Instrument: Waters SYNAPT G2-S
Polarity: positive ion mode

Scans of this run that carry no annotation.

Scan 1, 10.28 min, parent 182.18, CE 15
- (70.06,32)
- (93.05,100)
- (100.10,33)
- (122.09,39)
- (139.05,92)
- (182.05,39)
- (182.18,64)
- (182.58,28)

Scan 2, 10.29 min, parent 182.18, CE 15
- (71.31,17)
- (79.68,18)
- (100.10,22)
- (110.57,17)
- (131.06,100)
- (166.12,41)
- (176.18,17)

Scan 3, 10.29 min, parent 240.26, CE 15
- (85.03,5)
- (91.04,13)
- (92.23,9)
- (97.07,4)
- (113.10,7)
- (147.08,6)
- (150.09,4)
- (151.22,8)
- (153.06,7)
- (166.52,4)
- (178.32,10)
- (180.17,4)
- (184.03,4)
- (195.95,4)
- (198.10,5)
- (205.73,4)
- (212.12,5)
- (226.14,14)
- (229.18,4)
- (237.35,7)
- (240.23,4)
- (240.26,100)

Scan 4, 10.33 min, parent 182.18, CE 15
- (83.08,18)
- (91.88,26)
- (91.93,23)
- (94.06,19)
- (98.99,18)
- (100.10,18)
- (106.06,56)
- (137.06,18)
- (150.03,42)
- (155.11,30)
- (156.09,37)
- (158.09,31)
- (182.18,100)

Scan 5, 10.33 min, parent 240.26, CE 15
- (67.05,9)
- (95.04,9)
- (95.05,54)
- (111.05,22)
- (121.03,11)
- (122.05,23)
- (136.04,19)
- (137.10,12)
- (143.08,20)
- (154.06,17)
- (158.97,11)
- (159.09,14)
- (160.10,24)
- (168.05,19)
- (180.11,30)
- (187.08,23)
- (197.03,20)
- (210.06,9)
- (240.12,9)
- (240.23,54)
- (240.26,100)
- (240.27,61)

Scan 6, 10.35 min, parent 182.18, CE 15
- (53.89,41)
- (93.05,100)
- (96.06,79)
- (106.06,51)
- (128.05,28)
- (137.10,97)
- (138.03,44)
- (165.09,48)
- (168.09,27)
- (182.18,68)

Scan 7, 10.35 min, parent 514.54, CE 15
- (58.06,5)
- (82.76,6)
- (110.06,5)
- (128.05,4)
- (152.95,5)
- (166.77,4)
- (185.59,5)
- (240.27,16)
- (240.27,7)
- (241.26,10)
- (248.12,3)
- (298.91,7)
- (310.89,4)
- (321.20,4)
- (331.08,4)
- (346.14,7)
- (422.48,69)
- (423.47,4)
- (423.48,11)
- (424.53,6)
- (514.20,4)
- (514.54,100)

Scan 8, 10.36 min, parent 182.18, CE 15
- (100.10,78)
- (106.06,40)
- (120.07,100)
- (126.57,33)
- (166.07,64)

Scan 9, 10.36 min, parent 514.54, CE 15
- (91.05,3)
- (125.06,3)
- (184.12,4)
- (185.00,3)
- (210.14,3)
- (240.26,17)
- (273.05,4)
- (276.13,3)
- (304.16,8)
- (306.20,6)
- (310.11,4)
- (331.76,3)
- (344.17,3)
- (404.69,7)
- (405.59,9)
- (422.47,50)
- (422.59,3)
- (424.48,6)
- (428.50,4)
- (466.01,3)
- (514.54,100)
- (514.72,3)

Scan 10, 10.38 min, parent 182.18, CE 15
- (106.06,77)
- (120.02,13)
- (122.09,17)
- (124.10,19)
- (150.03,21)
- (163.62,12)
- (165.13,27)
- (168.13,10)
- (174.20,9)
- (182.18,100)

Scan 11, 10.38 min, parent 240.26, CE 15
- (93.21,21)
- (96.06,6)
- (109.07,7)
- (120.99,7)
- (124.28,5)
- (159.09,10)
- (165.04,10)
- (171.08,11)
- (178.08,6)
- (180.16,13)
- (184.09,5)
- (198.11,10)
- (199.10,16)
- (206.11,6)
- (214.14,7)
- (215.09,6)
- (225.15,6)
- (240.23,7)
- (240.27,100)

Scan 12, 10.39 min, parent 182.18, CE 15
- (98.09,32)
- (100.29,100)
- (103.00,27)
- (116.06,34)
- (150.03,23)
- (165.09,28)
- (166.07,49)
- (168.04,43)
- (182.18,26)

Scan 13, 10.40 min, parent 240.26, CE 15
- (71.06,7)
- (95.08,4)
- (105.06,5)
- (109.05,10)
- (109.07,4)
- (130.15,15)
- (140.14,14)
- (155.07,5)
- (158.08,5)
- (165.04,13)
- (177.06,7)
- (224.16,3)
- (240.16,4)
- (240.22,3)
- (240.26,100)

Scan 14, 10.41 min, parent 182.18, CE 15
- (62.73,28)
- (80.85,34)
- (106.06,28)
- (114.84,48)
- (153.60,100)
- (163.31,36)
- (165.03,27)
- (166.12,28)
- (168.04,36)
- (168.10,25)

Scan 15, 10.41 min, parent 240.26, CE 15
- (51.05,7)
- (81.02,6)
- (97.09,9)
- (109.07,9)
- (123.67,5)
- (133.07,4)
- (149.06,4)
- (152.87,4)
- (156.95,15)
- (159.07,9)
- (164.97,7)
- (170.09,6)
- (171.10,4)
- (177.14,4)
- (184.11,6)
- (187.10,4)
- (187.77,6)
- (200.10,5)
- (225.15,3)
- (227.34,9)
- (240.24,9)
- (240.26,100)

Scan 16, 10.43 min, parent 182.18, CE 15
- (52.86,24)
- (59.42,32)
- (121.00,24)
- (121.07,44)
- (139.08,44)
- (148.05,40)
- (152.30,100)
- (157.53,24)
- (182.19,30)

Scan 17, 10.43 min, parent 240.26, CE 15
- (64.29,7)
- (94.06,5)
- (107.04,6)
- (109.07,9)
- (110.09,7)
- (130.04,2)
- (139.23,8)
- (149.09,5)
- (153.06,4)
- (158.09,4)
- (158.97,3)
- (162.07,6)
- (165.13,10)
- (166.01,3)
- (169.04,3)
- (170.09,7)
- (174.10,5)
- (194.18,10)
- (204.09,5)
- (240.23,8)
- (240.26,100)

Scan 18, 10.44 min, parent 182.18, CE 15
- (57.38,27)
- (62.24,17)
- (106.06,18)
- (107.08,27)
- (125.06,17)
- (140.01,23)
- (143.06,34)
- (145.02,68)
- (165.09,32)
- (182.18,100)

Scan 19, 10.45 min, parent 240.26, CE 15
- (82.02,11)
- (95.05,10)
- (100.07,10)
- (109.07,13)
- (118.06,4)
- (126.10,4)
- (129.06,4)
- (141.06,5)
- (141.13,4)
- (166.55,4)
- (171.11,6)
- (182.14,5)
- (186.72,6)
- (196.08,11)
- (197.92,6)
- (201.06,10)
- (205.09,6)
- (207.14,5)
- (233.34,8)
- (237.41,7)
- (240.23,17)
- (240.26,100)

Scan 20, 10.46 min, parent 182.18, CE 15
- (100.11,70)
- (125.00,46)
- (131.06,33)
- (137.03,83)
- (137.10,49)
- (168.04,40)
- (174.68,85)
- (182.19,100)

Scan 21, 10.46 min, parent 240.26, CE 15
- (81.04,3)
- (84.04,5)
- (96.04,7)
- (106.06,4)
- (110.09,9)
- (127.07,4)
- (153.06,6)
- (156.95,4)
- (161.09,6)
- (164.88,3)
- (171.11,3)
- (190.07,3)
- (197.06,8)
- (205.03,5)
- (222.85,4)
- (224.23,7)
- (224.38,4)
- (226.51,3)
- (227.99,4)
- (240.23,8)
- (240.26,100)

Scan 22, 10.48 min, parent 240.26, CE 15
- (93.06,14)
- (95.05,18)
- (108.07,11)
- (110.07,49)
- (125.07,25)
- (125.26,10)
- (126.10,16)
- (135.10,18)
- (136.97,18)
- (152.05,16)
- (168.09,20)
- (180.17,13)
- (183.17,25)
- (187.09,18)
- (198.08,20)
- (198.12,13)
- (198.39,10)
- (223.09,18)
- (240.23,45)
- (240.26,100)
- (240.27,15)
- (240.59,10)

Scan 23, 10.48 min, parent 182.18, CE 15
- (74.52,90)
- (80.36,90)
- (118.57,29)
- (122.09,38)
- (139.98,54)
- (150.03,31)
- (155.07,100)
- (165.09,31)
- (182.19,54)

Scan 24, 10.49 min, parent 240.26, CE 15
- (84.07,6)
- (109.07,17)
- (110.05,10)
- (142.07,4)
- (157.97,4)
- (174.05,7)
- (180.97,16)
- (189.06,4)
- (199.09,7)
- (200.10,8)
- (202.04,4)
- (220.90,11)
- (223.14,6)
- (240.23,31)
- (240.26,100)
- (240.34,4)

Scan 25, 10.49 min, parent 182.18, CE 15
- (80.04,43)
- (85.06,35)
- (95.05,27)
- (97.07,38)
- (98.98,17)
- (132.21,29)
- (140.03,19)
- (182.19,100)

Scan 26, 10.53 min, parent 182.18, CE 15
- (85.21,44)
- (98.97,63)
- (113.10,74)
- (137.09,56)
- (139.06,35)
- (168.04,100)
- (182.18,87)

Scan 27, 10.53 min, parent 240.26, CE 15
- (70.06,7)
- (100.08,12)
- (109.06,11)
- (120.03,6)
- (120.07,9)
- (135.05,10)
- (140.14,8)
- (144.08,35)
- (147.04,9)
- (151.32,10)
- (167.08,8)
- (178.11,6)
- (184.09,9)
- (187.12,18)
- (194.09,29)
- (197.07,13)
- (204.13,7)
- (210.66,6)
- (224.18,26)
- (239.88,7)
- (240.23,14)
- (240.27,100)

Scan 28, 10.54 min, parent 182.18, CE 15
- (95.05,15)
- (123.05,34)
- (134.04,32)
- (138.30,39)
- (182.18,100)

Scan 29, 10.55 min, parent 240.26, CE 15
- (55.05,21)
- (110.06,26)
- (120.31,25)
- (137.01,21)
- (139.12,75)
- (142.32,14)
- (148.10,18)
- (152.07,13)
- (162.51,13)
- (170.09,12)
- (178.08,25)
- (184.14,27)
- (184.20,44)
- (205.12,37)
- (213.03,39)
- (223.19,16)
- (224.10,30)
- (224.16,19)
- (240.01,22)
- (240.12,59)
- (240.22,42)
- (240.27,100)

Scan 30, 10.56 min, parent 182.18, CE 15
- (83.08,69)
- (91.05,33)
- (96.05,52)
- (120.99,100)
- (124.10,54)
- (155.11,54)
- (161.30,33)
- (182.18,31)
- (182.19,98)
- (182.41,65)

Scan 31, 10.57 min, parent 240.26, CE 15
- (84.07,9)
- (91.05,4)
- (96.06,9)
- (112.10,4)
- (139.94,6)
- (141.06,4)
- (143.04,12)
- (159.97,4)
- (164.32,6)
- (176.19,8)
- (179.97,16)
- (191.98,4)
- (192.98,6)
- (196.73,24)
- (197.61,8)
- (207.07,4)
- (213.03,5)
- (221.16,8)
- (228.53,5)
- (235.22,12)
- (240.26,30)
- (240.27,100)

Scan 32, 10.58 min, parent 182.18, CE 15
- (93.05,88)
- (106.06,55)
- (122.05,54)
- (182.18,100)
- (182.19,14)

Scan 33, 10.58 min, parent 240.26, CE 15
- (112.10,5)
- (112.11,10)
- (117.06,7)
- (124.95,5)
- (129.03,7)
- (130.04,9)
- (149.36,6)
- (164.10,7)
- (167.06,12)
- (168.11,7)
- (177.99,5)
- (201.76,5)
- (221.13,11)
- (225.08,4)
- (240.23,8)
- (240.26,100)
- (240.27,94)

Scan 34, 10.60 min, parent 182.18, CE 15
- (83.08,57)
- (84.07,10)
- (93.06,37)
- (100.10,33)
- (109.07,38)
- (122.09,9)
- (128.04,13)
- (153.42,13)
- (165.06,10)
- (179.67,13)
- (182.18,100)

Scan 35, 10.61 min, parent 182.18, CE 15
- (88.02,39)
- (96.07,31)
- (109.02,81)
- (110.05,61)
- (125.10,31)
- (137.10,51)
- (139.10,36)
- (182.18,100)

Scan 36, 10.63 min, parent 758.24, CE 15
- (147.06,47)
- (207.03,31)
- (221.07,18)
- (221.08,11)
- (281.05,100)
- (282.05,40)
- (283.04,8)
- (283.05,23)
- (326.96,15)
- (341.02,49)
- (342.02,27)
- (343.01,8)
- (355.07,19)
- (356.07,15)
- (393.22,8)
- (415.04,25)
- (429.09,24)
- (430.09,13)
- (503.12,34)
- (505.12,13)
- (510.40,9)
- (758.24,49)

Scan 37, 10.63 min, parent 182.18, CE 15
- (67.03,54)
- (123.03,43)
- (139.08,59)
- (142.10,29)
- (180.49,23)
- (182.18,51)
- (182.19,100)

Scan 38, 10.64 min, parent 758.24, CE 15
- (147.06,20)
- (207.03,29)
- (221.08,19)
- (225.72,8)
- (266.99,18)
- (281.05,100)
- (282.05,29)
- (283.04,9)
- (326.96,9)
- (341.02,64)
- (343.02,9)
- (355.07,16)
- (356.07,16)
- (415.04,20)
- (416.04,9)
- (417.04,12)
- (429.09,20)
- (430.09,9)
- (503.12,23)
- (505.12,9)
- (507.11,10)
- (717.30,9)

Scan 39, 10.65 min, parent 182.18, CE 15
- (100.10,44)
- (112.09,80)
- (128.06,39)
- (140.06,41)
- (182.18,100)

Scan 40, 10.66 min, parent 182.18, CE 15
- (83.08,61)
- (95.07,13)
- (99.23,11)
- (100.10,9)
- (125.29,36)
- (141.56,11)
- (155.11,14)
- (169.16,19)
- (182.19,100)

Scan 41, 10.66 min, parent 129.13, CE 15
- (74.37,100)
- (84.07,51)
- (103.05,83)
- (119.59,44)
- (129.06,44)

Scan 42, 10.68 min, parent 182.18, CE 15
- (67.05,54)
- (70.06,13)
- (106.06,57)
- (126.05,23)
- (126.12,12)
- (151.11,12)
- (152.05,21)
- (169.04,20)
- (182.18,100)

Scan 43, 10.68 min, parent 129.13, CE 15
- (84.07,47)
- (112.10,84)
- (129.13,100)

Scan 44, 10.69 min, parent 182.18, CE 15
- (53.64,15)
- (67.05,16)
- (81.47,9)
- (83.05,26)
- (100.97,27)
- (108.08,16)
- (121.07,9)
- (156.04,13)
- (165.06,17)
- (182.18,100)

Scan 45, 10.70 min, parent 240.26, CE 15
- (108.24,4)
- (123.06,5)
- (138.06,4)
- (146.09,5)
- (147.75,4)
- (164.09,6)
- (165.06,7)
- (180.17,5)
- (180.99,5)
- (181.06,6)
- (184.10,4)
- (197.09,4)
- (197.12,8)
- (198.08,7)
- (198.15,9)
- (198.59,4)
- (202.08,7)
- (204.13,5)
- (210.12,15)
- (214.54,17)
- (240.23,8)
- (240.26,100)

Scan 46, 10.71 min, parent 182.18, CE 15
- (96.06,20)
- (98.09,100)
- (100.10,30)
- (129.06,24)
- (136.08,25)
- (137.10,28)
- (141.09,44)
- (154.06,42)
- (182.19,94)

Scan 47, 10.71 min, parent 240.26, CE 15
- (85.08,4)
- (95.15,8)
- (108.06,6)
- (111.67,4)
- (112.10,11)
- (133.07,12)
- (154.08,11)
- (172.57,4)
- (182.09,5)
- (206.10,5)
- (222.07,4)
- (240.23,5)
- (240.26,100)

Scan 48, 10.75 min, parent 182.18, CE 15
- (84.08,23)
- (100.10,33)
- (109.07,20)
- (114.08,22)
- (182.19,100)
- (182.33,29)

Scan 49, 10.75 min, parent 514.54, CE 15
- (83.04,3)
- (124.03,4)
- (146.40,4)
- (168.12,3)
- (216.14,4)
- (240.26,27)
- (242.82,4)
- (261.51,5)
- (291.88,3)
- (302.94,4)
- (317.09,4)
- (323.20,7)
- (325.19,5)
- (350.13,7)
- (370.93,4)
- (421.17,6)
- (422.48,46)
- (423.48,14)
- (423.49,3)
- (497.45,4)
- (514.23,4)
- (514.54,100)

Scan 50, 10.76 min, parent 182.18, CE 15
- (55.05,22)
- (107.01,7)
- (121.07,7)
- (137.03,17)
- (154.06,9)
- (155.05,12)
- (155.11,6)
- (182.18,100)

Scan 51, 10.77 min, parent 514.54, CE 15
- (91.05,6)
- (105.03,3)
- (133.08,2)
- (170.17,4)
- (170.23,3)
- (208.11,4)
- (224.16,3)
- (240.26,8)
- (240.27,10)
- (256.11,3)
- (315.11,4)
- (379.27,3)
- (408.17,4)
- (422.47,27)
- (423.38,4)
- (423.48,11)
- (447.27,3)
- (461.80,3)
- (463.20,4)
- (499.27,3)
- (502.71,3)
- (514.54,100)

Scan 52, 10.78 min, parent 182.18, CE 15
- (68.04,19)
- (98.16,51)
- (100.10,40)
- (101.11,48)
- (106.06,100)
- (107.05,49)
- (163.05,52)
- (168.04,22)
- (168.10,28)
- (182.16,21)
- (182.18,27)

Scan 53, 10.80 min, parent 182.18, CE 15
- (69.04,29)
- (81.04,24)
- (86.05,40)
- (91.04,52)
- (100.10,66)
- (101.14,29)
- (126.06,97)
- (135.09,34)
- (147.01,100)
- (155.11,56)
- (168.07,82)
- (182.09,27)

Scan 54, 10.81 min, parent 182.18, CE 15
- (81.06,34)
- (86.55,36)
- (91.05,17)
- (93.05,27)
- (98.98,16)
- (121.07,17)
- (182.19,100)

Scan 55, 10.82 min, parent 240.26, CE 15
- (77.03,6)
- (98.09,7)
- (136.07,7)
- (140.93,15)
- (142.07,11)
- (152.05,13)
- (155.08,21)
- (160.41,12)
- (166.06,15)
- (166.92,12)
- (166.98,15)
- (172.05,21)
- (178.12,13)
- (194.11,6)
- (194.95,8)
- (199.09,9)
- (207.04,10)
- (221.13,25)
- (222.16,18)
- (240.05,11)
- (240.23,24)
- (240.26,100)

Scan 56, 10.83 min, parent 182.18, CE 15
- (93.05,14)
- (98.02,15)
- (100.10,24)
- (106.06,21)
- (137.10,13)
- (138.01,43)
- (164.07,31)
- (165.10,26)
- (168.04,62)
- (182.08,28)
- (182.14,29)
- (182.19,100)

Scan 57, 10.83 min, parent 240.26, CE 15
- (56.01,17)
- (80.04,10)
- (91.05,13)
- (105.06,8)
- (109.03,17)
- (131.06,27)
- (149.27,11)
- (161.04,18)
- (165.66,12)
- (166.00,8)
- (166.10,20)
- (167.95,11)
- (172.04,11)
- (181.09,8)
- (182.98,17)
- (183.16,36)
- (197.16,9)
- (203.14,14)
- (205.09,30)
- (224.09,10)
- (240.23,44)
- (240.27,100)

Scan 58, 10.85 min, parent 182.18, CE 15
- (62.99,25)
- (70.04,24)
- (87.11,26)
- (100.10,56)
- (106.06,35)
- (107.02,85)
- (116.04,28)
- (137.46,100)
- (147.01,35)
- (150.74,28)
- (154.06,46)
- (155.07,49)
- (155.19,84)
- (159.40,21)
- (168.08,75)
- (182.19,81)

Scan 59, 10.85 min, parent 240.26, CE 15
- (71.66,4)
- (80.06,5)
- (82.01,8)
- (95.08,9)
- (105.06,6)
- (111.22,4)
- (115.08,10)
- (119.96,10)
- (120.09,4)
- (148.91,5)
- (173.03,4)
- (184.03,6)
- (190.06,7)
- (191.40,5)
- (202.92,4)
- (205.13,5)
- (227.42,4)
- (239.91,6)
- (240.19,5)
- (240.22,8)
- (240.23,10)
- (240.26,100)

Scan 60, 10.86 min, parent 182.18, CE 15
- (94.06,41)
- (106.06,62)
- (128.04,56)
- (137.03,63)
- (145.05,41)
- (168.04,82)
- (182.19,99)
- (182.19,100)

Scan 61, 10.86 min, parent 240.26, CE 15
- (65.03,25)
- (93.05,17)
- (96.07,15)
- (99.08,14)
- (108.07,19)
- (109.06,18)
- (110.06,38)
- (121.03,27)
- (123.08,35)
- (124.98,22)
- (126.41,19)
- (130.06,29)
- (136.03,31)
- (156.08,23)
- (162.93,15)
- (165.07,23)
- (205.03,27)
- (224.08,14)
- (240.23,80)
- (240.26,100)
- (240.27,50)
- (240.29,28)

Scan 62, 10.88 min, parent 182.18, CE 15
- (81.05,26)
- (97.02,46)
- (100.10,100)
- (153.10,61)
- (168.09,46)
- (182.19,65)

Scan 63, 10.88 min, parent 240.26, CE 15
- (93.06,8)
- (100.05,13)
- (107.05,11)
- (109.09,6)
- (123.08,13)
- (141.06,6)
- (153.22,6)
- (155.05,8)
- (156.04,6)
- (157.07,8)
- (170.09,15)
- (184.03,6)
- (198.05,11)
- (198.91,9)
- (206.99,6)
- (214.04,10)
- (218.93,9)
- (222.15,9)
- (223.14,9)
- (224.08,11)
- (240.23,7)
- (240.26,100)
